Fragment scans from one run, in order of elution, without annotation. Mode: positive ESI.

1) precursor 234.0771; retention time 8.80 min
strong (>30%): 112.0741 144.9935 234.0779
weak (<5%): 174.0758 193.1327

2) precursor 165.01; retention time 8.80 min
strong (>30%): 88.1068 119.0197 142.0355 148.1276
medium (5-30%): 62.9829 101.0092 120.1030 124.0248 137.0300 143.0370 160.0461
weak (<5%): 102.0924 120.0207

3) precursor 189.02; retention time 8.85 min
strong (>30%): 125.0211 149.0238 189.0198
medium (5-30%): 77.9670 88.0224 90.0182 183.0994

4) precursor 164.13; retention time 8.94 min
strong (>30%): 119.0195 142.0355 164.1288
medium (5-30%): 62.9827 88.1070 101.0089 120.1025 124.0248 137.0300 160.0462
weak (<5%): 148.1275

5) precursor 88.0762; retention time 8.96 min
strong (>30%): 88.0766
medium (5-30%): 70.0662 72.0818
weak (<5%): 72.0454

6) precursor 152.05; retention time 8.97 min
strong (>30%): 152.0477
medium (5-30%): 58.0662 59.0741
weak (<5%): 89.0608 134.0603

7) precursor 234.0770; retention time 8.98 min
strong (>30%): 144.9935 234.0777
medium (5-30%): 112.0741

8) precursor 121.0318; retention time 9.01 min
strong (>30%): 57.0346 65.0066
medium (5-30%): 58.0662 60.0456 121.0297
weak (<5%): 55.0189 99.0458

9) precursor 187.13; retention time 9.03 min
strong (>30%): 88.0225 187.1268
medium (5-30%): 83.0865 104.9930
weak (<5%): 130.9389 142.0693

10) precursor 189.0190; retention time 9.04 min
strong (>30%): 125.0216 189.0199
medium (5-30%): 149.0240
weak (<5%): 66.0084 68.0174 88.0224 89.0255 90.0182 96.9905

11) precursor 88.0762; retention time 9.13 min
strong (>30%): 88.0766
medium (5-30%): 70.0662 72.0818
weak (<5%): 71.0694 72.0454

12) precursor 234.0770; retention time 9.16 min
strong (>30%): 144.9935 234.0773
medium (5-30%): 112.0738

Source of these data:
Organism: Cellulomonas_sp
Acquired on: Q Exactive
Study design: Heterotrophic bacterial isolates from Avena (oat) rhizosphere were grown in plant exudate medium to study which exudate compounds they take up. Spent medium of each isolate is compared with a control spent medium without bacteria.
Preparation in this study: Spent medium analysed by LC-MS/MS on a Q Exactive in positive mode.
Strain: URHD0024
Method: Q Exactive, positive mode, LC-MS/MS
Material: spent medium
Treatment: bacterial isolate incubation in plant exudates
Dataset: Avena isolates exudates uptake
Tags: Avena, isolates, exudates, uptake
MassIVE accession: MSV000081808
